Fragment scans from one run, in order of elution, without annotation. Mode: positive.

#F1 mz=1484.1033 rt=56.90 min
1467.4270: 15; 1396.4731: 21; 1165.8046: 11; 1116.5065: 4; 884.8920: 13; 867.0566: 14; 785.6396: 13; 766.6422: 11; 762.6613: 30; 761.7146: 100; 760.7197: 28; 758.5372: 19; 751.7480: 7; 743.7859: 39; 742.6422: 31; 725.5009: 19; 718.8340: 16; 707.4590: 15; 656.6951: 11; 637.0502: 37; 502.4299: 15; 497.8516: 7

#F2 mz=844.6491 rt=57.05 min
826.7533: 10; 814.5522: 1; 786.7810: 7; 785.6736: 2; 784.8820: 4; 682.8574: 2; 661.3373: 1; 660.5685: 2; 659.7423: 100; 658.7801: 15; 657.7614: 12; 585.7172: 1; 482.4684: 1; 184.0556: 10

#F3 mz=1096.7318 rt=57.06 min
1086.7322: 1; 1079.8801: 2; 1078.8583: 100; 1038.1462: 1; 1037.2891: 2; 992.0486: 1; 955.8693: 1; 934.8811: 10; 916.7880: 14; 836.8711: 1; 772.8319: 4; 754.8005: 5; 610.6441: 3; 592.7145: 18; 574.6553: 5; 538.4930: 1; 494.3452: 2; 311.3260: 1

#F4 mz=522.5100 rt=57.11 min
522.5173: 25; 504.5044: 9; 504.3409: 1; 492.5044: 3; 284.2853: 11; 283.2823: 22; 282.2792: 10; 266.2752: 50; 265.2719: 100; 264.2685: 56; 257.2660: 3; 256.2633: 2; 254.2754: 6; 253.2718: 10; 252.2689: 6; 184.0733: 29; 121.1012: 1; 104.1070: 7

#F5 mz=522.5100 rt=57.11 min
505.4237: 2; 504.5703: 100; 503.6090: 15; 502.6559: 3; 492.5844: 16; 491.5941: 3; 284.2981: 3; 283.2776: 7; 282.2647: 4; 266.2857: 30; 265.2910: 55; 264.2701: 31; 258.3021: 1; 257.3205: 2; 256.2822: 2; 184.0224: 5

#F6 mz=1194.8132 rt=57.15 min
1009.7604: 2; 953.6180: 17; 951.8545: 2; 899.7919: 11; 898.1959: 2; 897.4095: 62; 895.8387: 2; 843.7115: 11; 842.1619: 5; 841.4016: 98; 840.1335: 6; 823.6573: 1; 787.6042: 13; 786.3993: 2; 785.3822: 100; 784.2434: 8; 783.4161: 2; 732.3089: 1; 731.5615: 58; 729.3744: 62; 728.2666: 5; 727.4175: 2; 676.4117: 1; 675.4968: 42; 620.2051: 2; 619.4380: 18; 563.3376: 20

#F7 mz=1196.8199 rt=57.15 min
955.7098: 17; 901.8173: 14; 899.5706: 57; 898.6313: 54; 897.5614: 22; 844.6322: 14; 843.5320: 76; 842.6459: 96; 841.7559: 48; 840.8510: 16; 789.7150: 14; 788.6793: 14; 787.4834: 66; 786.6127: 100; 785.7170: 42; 784.9449: 19; 733.6382: 50; 732.5657: 63; 731.4719: 70; 730.4410: 64; 729.4908: 36; 677.5904: 24; 676.5764: 37; 675.5661: 12; 621.4416: 12; 620.5027: 31; 619.5107: 14; 564.4188: 20

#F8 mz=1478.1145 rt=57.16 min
1420.4391: 8; 1419.2964: 8; 946.7797: 2; 945.9059: 1; 944.8484: 7; 943.7983: 11; 901.7825: 3; 803.7312: 2; 787.9478: 1; 786.7278: 6; 775.7125: 6; 774.7289: 14; 762.7086: 5; 761.7606: 48; 760.6588: 74; 748.8123: 2; 745.8069: 2; 744.7047: 2; 734.8038: 3; 733.7782: 4; 732.7811: 11; 719.6890: 43; 718.7019: 100; 717.8270: 6; 706.6469: 2; 693.6782: 5; 692.7378: 5; 505.6139: 2

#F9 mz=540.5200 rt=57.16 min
457.3051: 6; 440.9565: 7; 426.9070: 6; 335.3784: 6; 264.2688: 9; 241.0173: 6; 241.0021: 5; 184.0732: 100; 167.1764: 6; 153.0563: 7; 123.8891: 5; 121.0827: 6; 107.9831: 6; 104.1074: 12

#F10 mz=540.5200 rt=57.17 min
524.0258: 1; 523.2770: 16; 522.6111: 100; 521.5956: 6; 520.6204: 2; 507.2235: 4; 504.7215: 2; 496.4003: 1; 481.4980: 2; 327.3687: 2; 184.0448: 6

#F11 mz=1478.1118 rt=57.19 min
1419.3828: 7; 1418.5728: 3; 970.1013: 1; 945.7762: 2; 943.8528: 15; 901.8237: 3; 885.2153: 2; 842.7908: 1; 787.8608: 2; 786.8807: 5; 786.2524: 3; 774.8162: 15; 763.0068: 1; 761.6940: 10; 760.7051: 100; 758.9507: 4; 744.7980: 4; 743.8669: 1; 735.7500: 1; 734.6992: 2; 733.8091: 2; 732.7535: 19; 718.7739: 81; 717.9248: 7; 716.6947: 6; 706.6553: 1; 692.6863: 6; 691.9387: 2

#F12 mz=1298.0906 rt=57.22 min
1280.0687: 2; 1239.2976: 1; 864.9183: 1; 789.0245: 2; 786.7174: 12; 775.8418: 2; 761.6436: 2; 760.7155: 100; 538.6529: 13; 512.6641: 1

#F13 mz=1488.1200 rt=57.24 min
1278.7377: 7; 1154.1989: 7; 1025.8926: 7; 911.7139: 100; 910.8921: 94; 886.2148: 20; 884.8088: 66; 870.0326: 8; 789.5051: 9; 788.7988: 40; 787.8270: 65; 786.9384: 56; 770.7259: 19; 769.7130: 11; 768.7678: 18; 760.2999: 6; 743.7668: 12; 738.6506: 8; 728.6510: 13; 720.9580: 14; 718.7667: 26; 630.7653: 5; 629.7133: 15; 628.7690: 22; 627.6422: 24; 579.7308: 6; 577.7899: 9; 308.1891: 25

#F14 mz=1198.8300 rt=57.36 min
957.7715: 15; 956.7343: 21; 901.5808: 33; 900.7589: 49; 899.9441: 37; 899.0864: 16; 846.6323: 20; 845.5692: 60; 844.6023: 100; 843.5775: 81; 842.4581: 31; 805.9177: 12; 789.4783: 40; 788.5997: 55; 787.8601: 96; 786.9115: 56; 785.9738: 13; 735.6329: 30; 734.6099: 59; 733.5100: 73; 732.4702: 93; 731.4159: 36; 730.3600: 22; 678.4612: 32; 677.4391: 34; 676.5901: 18; 620.2800: 18; 565.4089: 16

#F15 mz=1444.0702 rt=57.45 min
993.0657: 2; 967.9771: 2; 966.9608: 25; 787.7463: 2; 744.7686: 26; 743.9185: 2; 742.8422: 1; 726.6736: 76; 725.7603: 11; 724.6520: 4; 720.7073: 3; 719.4951: 6; 718.6749: 61; 717.9076: 8; 708.8142: 3; 700.7194: 12; 603.7435: 40; 602.9393: 4; 585.7584: 12; 579.6838: 2; 578.6638: 10; 577.6470: 100; 460.5248: 2; 390.3337: 21; 388.3470: 3; 364.2737: 4; 339.3873: 2; 337.3677: 6

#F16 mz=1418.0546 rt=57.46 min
966.9951: 4; 965.0762: 1; 941.9731: 2; 940.9032: 10; 841.6936: 1; 726.6669: 1; 718.6237: 57; 717.3468: 3; 701.5652: 1; 700.5682: 61; 674.7738: 2; 603.7716: 5; 578.5552: 3; 577.6676: 100; 559.6364: 2; 390.4034: 8; 364.4162: 10; 337.3750: 2

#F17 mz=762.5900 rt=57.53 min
497.5113: 1; 186.0222: 10; 185.0302: 25; 184.0611: 100

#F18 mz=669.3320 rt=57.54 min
652.9244: 2; 652.2619: 100; 650.7857: 14; 649.8481: 2; 339.9952: 27; 295.2715: 78; 277.2882: 8

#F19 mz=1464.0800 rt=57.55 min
1323.3785: 2; 944.9905: 1; 760.7819: 3; 746.7745: 44; 745.6835: 79; 744.7463: 41; 721.5775: 1; 720.7170: 24; 719.6663: 45; 718.6996: 31; 704.7747: 1; 605.6335: 47; 604.6816: 100; 603.7009: 66; 579.7153: 39; 578.6360: 65; 577.6600: 50

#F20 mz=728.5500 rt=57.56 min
728.5401: 2; 588.4209: 3; 472.7452: 2; 471.8595: 2; 457.6806: 2; 392.2825: 14; 391.2807: 17; 390.2750: 12; 382.7153: 2; 372.1473: 2; 340.2921: 5; 339.2797: 54; 338.2765: 100; 337.2730: 59; 293.3025: 4; 262.3251: 2; 237.8632: 2; 184.0733: 12; 132.0278: 2; 119.9886: 2; 109.1015: 3

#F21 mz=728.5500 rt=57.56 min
710.6864: 30; 709.7153: 13; 587.7204: 4; 392.3544: 52; 391.3481: 100; 390.3583: 77; 389.3531: 8; 388.3044: 5; 364.4178: 1; 341.4044: 2; 340.3786: 2; 339.3166: 13; 338.3234: 21; 337.3474: 14; 293.3188: 1

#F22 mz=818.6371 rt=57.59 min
801.7577: 4; 800.7185: 53; 784.7651: 3; 782.8434: 2; 775.7330: 1; 760.7129: 3; 759.6456: 26; 758.8177: 8; 758.1356: 1; 741.7201: 2; 720.6121: 3; 677.6849: 10; 635.7653: 6; 634.9855: 2; 633.7794: 100; 632.7086: 7; 631.7153: 6; 522.5570: 1; 504.4560: 1; 480.2905: 1; 184.0253: 29

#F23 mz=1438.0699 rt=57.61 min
1297.3230: 1; 786.8387: 1; 720.6681: 36; 719.6515: 61; 718.6151: 43; 694.5520: 1; 580.4586: 1; 579.6195: 54; 578.6497: 100; 577.6460: 64

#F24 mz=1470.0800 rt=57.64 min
1329.3706: 1; 993.0020: 14; 752.8246: 2; 751.5544: 2; 750.8104: 1; 745.5873: 3; 744.6312: 65; 726.5772: 50; 719.6024: 2; 604.5766: 3; 603.6270: 100; 585.6974: 3; 578.7709: 2; 577.6362: 1; 390.3959: 11; 388.3754: 1; 337.3612: 3

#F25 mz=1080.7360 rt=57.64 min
1063.8633: 4; 1062.9211: 100; 1022.0499: 2; 918.8573: 16; 901.9709: 1; 900.8630: 11; 756.8047: 5; 738.7567: 7; 716.7035: 1; 692.7560: 1; 594.6839: 6; 576.6609: 44; 558.9056: 1; 478.4545: 3; 378.3370: 1

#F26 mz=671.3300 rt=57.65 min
654.3594: 100; 653.0893: 12; 625.0916: 1; 550.4512: 1; 342.1164: 11; 341.1140: 7; 340.1063: 11; 296.3620: 19; 295.2684: 41; 280.3444: 1; 125.1436: 2

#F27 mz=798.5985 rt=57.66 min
755.6857: 2; 739.5836: 35; 657.6874: 27; 615.7281: 1; 542.5979: 1; 184.0214: 100

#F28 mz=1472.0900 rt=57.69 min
1331.2443: 6; 994.9701: 13; 994.0524: 10; 993.1024: 4; 768.9890: 2; 760.6301: 2; 746.8234: 42; 745.6503: 82; 744.5733: 34; 728.7507: 23; 727.7056: 54; 726.7346: 27; 709.6099: 2; 627.6781: 1; 606.5920: 2; 605.6815: 58; 604.7023: 100; 603.6777: 64; 587.6908: 3; 586.6970: 6; 585.7584: 5; 580.3704: 3; 460.4620: 2; 392.4101: 4; 391.3205: 13; 390.3743: 13; 338.3191: 2; 337.3771: 6

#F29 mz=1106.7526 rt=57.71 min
1088.8988: 82; 945.0394: 75; 840.6951: 13; 824.7740: 35; 819.7437: 12; 782.9601: 12; 761.8024: 12; 730.8781: 24; 725.7875: 25; 707.7501: 48; 620.7681: 100; 620.0214: 16; 618.6261: 79; 604.9523: 40; 603.7733: 73; 602.7858: 45; 601.7997: 47; 590.8618: 54; 546.5157: 28; 532.3651: 34; 524.6298: 23; 522.2819: 18; 504.4838: 39; 503.2008: 26; 496.4535: 47; 482.3581: 33; 464.5204: 16; 398.2723: 13

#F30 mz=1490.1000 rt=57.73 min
1349.3051: 3; 746.6315: 37; 745.6533: 67; 744.6379: 41; 704.7354: 1; 605.6091: 51; 604.6312: 100; 603.6191: 59

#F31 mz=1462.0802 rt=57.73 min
744.6088: 64; 743.2914: 1; 718.6163: 45; 717.0284: 2; 604.2510: 5; 603.6331: 100; 578.6183: 1; 577.6232: 63

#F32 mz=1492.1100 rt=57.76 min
1433.3851: 6; 972.9143: 2; 969.7874: 4; 943.8040: 8; 800.8123: 3; 787.7410: 6; 786.7603: 23; 774.8267: 9; 766.8141: 2; 761.8396: 5; 760.7440: 29; 758.7679: 4; 748.7537: 18; 747.7026: 56; 746.6688: 77; 745.6664: 53; 744.7664: 25; 734.8379: 2; 732.7595: 34; 731.8787: 3; 706.8092: 15; 706.0850: 3; 704.7441: 2; 607.6927: 22; 606.6639: 63; 605.6659: 100; 604.6279: 95; 603.6421: 38

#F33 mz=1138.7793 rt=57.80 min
1125.3538: 8; 1121.0021: 95; 1096.7898: 17; 1080.1515: 13; 1019.2228: 13; 977.1561: 31; 942.2159: 8; 814.6503: 31; 801.7355: 6; 783.7993: 18; 778.8016: 42; 737.7842: 7; 652.8066: 100; 634.9345: 16; 580.3628: 11; 578.0660: 18; 554.5507: 44; 553.3275: 42; 544.7181: 5; 530.4688: 43; 510.1520: 15; 499.7122: 5; 474.2387: 18; 473.3603: 16; 394.1855: 8; 260.8866: 6; 259.0853: 22

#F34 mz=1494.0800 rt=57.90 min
1435.3518: 6; 993.0282: 19; 943.7917: 5; 917.9551: 5; 787.7477: 11; 786.7700: 6; 774.8151: 15; 761.7581: 25; 760.7029: 100; 750.6619: 70; 748.7358: 12; 747.7130: 6; 746.8098: 5; 744.7026: 63; 743.7425: 7; 734.6993: 79; 733.6861: 20; 732.7100: 18; 726.4958: 5; 707.7202: 6; 706.7045: 10; 627.6898: 9; 609.5090: 6; 606.6261: 6; 605.7020: 5; 604.6482: 11; 603.6594: 71; 390.3539: 15

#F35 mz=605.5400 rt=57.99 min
549.5717: 6; 548.6930: 6; 531.7244: 21; 530.6444: 28; 529.6597: 5; 323.3820: 9; 322.3441: 31; 321.3567: 25; 267.2947: 21; 266.3056: 100; 265.2917: 100; 248.2930: 18; 247.3122: 26; 165.1461: 5; 163.1101: 5; 151.1849: 6; 150.1372: 4; 149.1179: 8; 137.0787: 3; 136.0751: 4; 135.1086: 12

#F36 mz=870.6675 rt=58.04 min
801.1393: 2; 685.6329: 3; 681.3219: 2; 621.7587: 2; 604.5356: 2; 508.8620: 2; 508.3123: 4; 456.7256: 2; 410.3433: 5; 325.2961: 2; 309.2787: 27; 307.2624: 19; 294.0890: 100; 211.7874: 2; 196.1118: 7; 184.0733: 56; 140.8316: 1; 125.0005: 2; 109.1008: 2

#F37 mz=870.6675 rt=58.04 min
853.8179: 6; 852.8215: 25; 812.7745: 18; 811.8676: 6; 750.6969: 3; 749.9375: 2; 738.6288: 2; 729.7220: 4; 710.9028: 2; 687.7913: 2; 685.7881: 100; 684.8058: 2; 683.8708: 4; 630.7871: 2; 611.7147: 24; 605.8865: 2; 604.5344: 5; 532.5691: 3; 531.4112: 4; 508.4659: 34; 502.5037: 2; 483.2643: 2; 309.3315: 36; 295.1536: 2; 294.0992: 83; 214.1290: 2; 196.2034: 7; 184.1009: 6

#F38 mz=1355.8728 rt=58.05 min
1343.9390: 4; 1341.2657: 8; 1338.2441: 39; 1337.2306: 4; 1332.7625: 26; 1296.2786: 4; 1214.2546: 8; 1194.0588: 7; 1153.1161: 29; 1117.3535: 6; 1047.0231: 7; 1012.5406: 12; 812.9344: 4; 802.5143: 4; 788.8025: 35; 787.8088: 30; 786.7743: 100; 786.0771: 8; 774.7551: 4; 760.6713: 31; 753.5851: 5; 714.8367: 4; 666.7925: 18; 570.9009: 4; 569.8495: 11; 554.5071: 10; 537.5922: 4; 521.3672: 5

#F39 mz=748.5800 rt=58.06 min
730.7128: 2; 729.6864: 1; 705.5598: 20; 689.6387: 1; 688.5778: 2; 607.6512: 40; 606.6804: 12; 605.6404: 15; 604.6581: 3; 186.1660: 1; 185.0605: 4; 184.0417: 100

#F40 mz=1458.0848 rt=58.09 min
1317.3384: 4; 993.0359: 11; 992.1207: 2; 979.0577: 3; 786.5345: 1; 744.6934: 71; 726.7009: 1; 714.7606: 38; 713.8008: 2; 696.6765: 2; 604.4463: 3; 603.6238: 100; 573.5763: 2; 448.3534: 1; 390.3736: 16; 325.3305: 2

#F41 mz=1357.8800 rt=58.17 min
1340.4988: 7; 1316.2285: 5; 1212.1084: 6; 1196.1052: 12; 1194.0231: 2; 1187.2157: 3; 1174.4402: 6; 1155.1627: 14; 1018.9742: 9; 993.0687: 13; 953.1698: 2; 814.6903: 11; 790.7875: 6; 790.0778: 7; 788.6998: 16; 787.7239: 11; 786.7966: 19; 760.8253: 100; 749.8645: 11; 734.5566: 6; 732.9327: 8; 675.7047: 5; 668.9497: 11; 648.7465: 6; 610.5412: 8; 466.4069: 3; 391.4427: 12; 325.2708: 4

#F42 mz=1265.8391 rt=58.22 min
1248.1832: 100; 1243.0746: 69; 1221.1108: 28; 1208.2030: 64; 1205.9965: 58; 1168.1273: 29; 1154.2957: 19; 1125.1246: 38; 975.1577: 47; 973.9656: 16; 901.0444: 29; 813.6205: 25; 786.7177: 95; 762.7678: 20; 761.2279: 13; 691.6692: 19; 677.3560: 14; 662.4075: 25; 660.5421: 18; 655.5413: 12; 637.5420: 17; 601.5792: 14; 576.8234: 32; 548.5342: 17; 506.4262: 23; 502.5076: 13; 480.4944: 20; 352.3609: 49

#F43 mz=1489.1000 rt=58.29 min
1348.2928: 1; 786.7563: 1; 771.8019: 1; 770.7214: 4; 746.6613: 2; 745.6842: 60; 744.6078: 71; 630.7428: 3; 605.7297: 2; 604.6617: 86; 603.6843: 100; 577.7051: 1

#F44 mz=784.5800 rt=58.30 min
741.6948: 1; 726.6951: 4; 725.6721: 17; 724.6771: 31; 723.8364: 5; 644.7286: 1; 643.6988: 63; 642.7192: 15; 641.7895: 4; 601.6407: 4; 600.6882: 6; 184.8109: 4; 184.0619: 100

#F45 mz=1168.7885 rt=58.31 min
1151.0530: 100; 1114.8773: 9; 1112.9958: 31; 1072.8652: 42; 1067.1021: 27; 1028.0242: 32; 1023.9172: 16; 1007.0305: 95; 989.1526: 23; 959.3195: 9; 914.8915: 26; 905.8000: 21; 886.7837: 10; 844.7983: 32; 809.1486: 21; 772.9453: 18; 771.6451: 27; 682.9261: 96; 681.9716: 10; 664.8556: 31; 596.5683: 15; 584.4142: 31; 579.4739: 12; 560.3065: 37; 557.4388: 10; 556.3808: 18; 539.4742: 15; 336.1485: 16

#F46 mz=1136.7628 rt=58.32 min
1119.1337: 55; 1102.0944: 15; 1076.9097: 12; 1047.9049: 19; 1017.6586: 13; 974.9435: 36; 858.5980: 17; 845.8827: 16; 826.3646: 17; 812.7810: 22; 756.3285: 18; 738.7175: 19; 657.7076: 25; 650.9038: 100; 630.8749: 29; 614.8535: 18; 604.3615: 13; 578.3595: 14; 562.3230: 41; 559.5270: 14; 547.4448: 16; 535.1541: 16; 534.3370: 18; 533.6072: 13; 526.6540: 15; 432.1789: 12; 398.3934: 13; 316.0949: 11

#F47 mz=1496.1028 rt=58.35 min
1436.2931: 6; 1019.0746: 4; 993.0791: 26; 990.6758: 4; 787.9291: 4; 775.8447: 6; 770.6859: 35; 769.8394: 4; 768.7756: 4; 762.7413: 14; 761.7394: 27; 760.7325: 27; 752.7859: 51; 752.1646: 13; 749.8212: 4; 748.5185: 5; 744.6447: 64; 736.7930: 4; 735.8470: 24; 734.7747: 23; 726.7920: 16; 629.6680: 54; 611.6680: 6; 604.7350: 6; 603.6258: 100; 585.6527: 3; 390.3184: 30; 363.3413: 9

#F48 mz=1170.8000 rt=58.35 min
1153.9376: 65; 1152.8984: 100; 1112.8768: 41; 1042.7736: 36; 1008.8982: 45; 1006.8035: 44; 968.7058: 19; 958.7874: 27; 952.1176: 27; 846.8118: 51; 845.8475: 94; 813.7551: 29; 802.8842: 30; 787.8259: 65; 786.7279: 82; 759.6405: 35; 744.7659: 31; 684.8870: 54; 665.8796: 22; 612.7744: 25; 610.5114: 18; 594.5891: 21; 568.7155: 24; 562.3557: 22; 542.4778: 38; 502.2017: 72; 478.5297: 18; 371.4218: 39

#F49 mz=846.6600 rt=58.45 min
829.6592: 1; 828.7539: 12; 810.9750: 1; 788.8713: 7; 787.6517: 13; 760.8121: 1; 684.8097: 3; 663.7690: 3; 662.8475: 1; 661.7559: 100; 660.7260: 23; 659.7679: 12; 605.7449: 2; 587.6133: 11; 580.4639: 1; 510.5289: 2; 508.4683: 10; 482.4439: 3; 339.4066: 1; 184.0405: 23

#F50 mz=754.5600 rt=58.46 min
736.7037: 38; 711.6415: 1; 695.6133: 4; 613.6572: 8; 393.2588: 2; 392.3612: 56; 391.3541: 100; 390.3641: 65; 389.3857: 3; 388.4516: 2; 366.4434: 2; 365.3680: 20; 364.3613: 28; 363.3530: 18; 362.3809: 1

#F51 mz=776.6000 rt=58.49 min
758.7804: 13; 733.6648: 2; 732.7161: 1; 718.8541: 3; 717.7439: 2; 652.7355: 5; 636.6460: 1; 635.6985: 16; 634.3195: 1; 614.8312: 14; 613.7458: 4; 591.6495: 13; 418.3614: 3; 416.4970: 5; 414.3570: 1; 413.3668: 3; 390.3997: 43; 389.4047: 1; 388.3231: 1; 387.4097: 7; 186.0701: 9; 185.0586: 35; 184.0921: 100

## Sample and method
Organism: Homo sapiens
Instrument: LTQ Orbitrap Velos
Treatment: icMERS-CoV infection
Extract: MPLEx chloroform/methanol, lipid phase
Method: lipidomics, positive mode, LC-MS/MS, LTQ Orbitrap Velos
Material: primary human airway epithelial cells
Time: 12 h
Study: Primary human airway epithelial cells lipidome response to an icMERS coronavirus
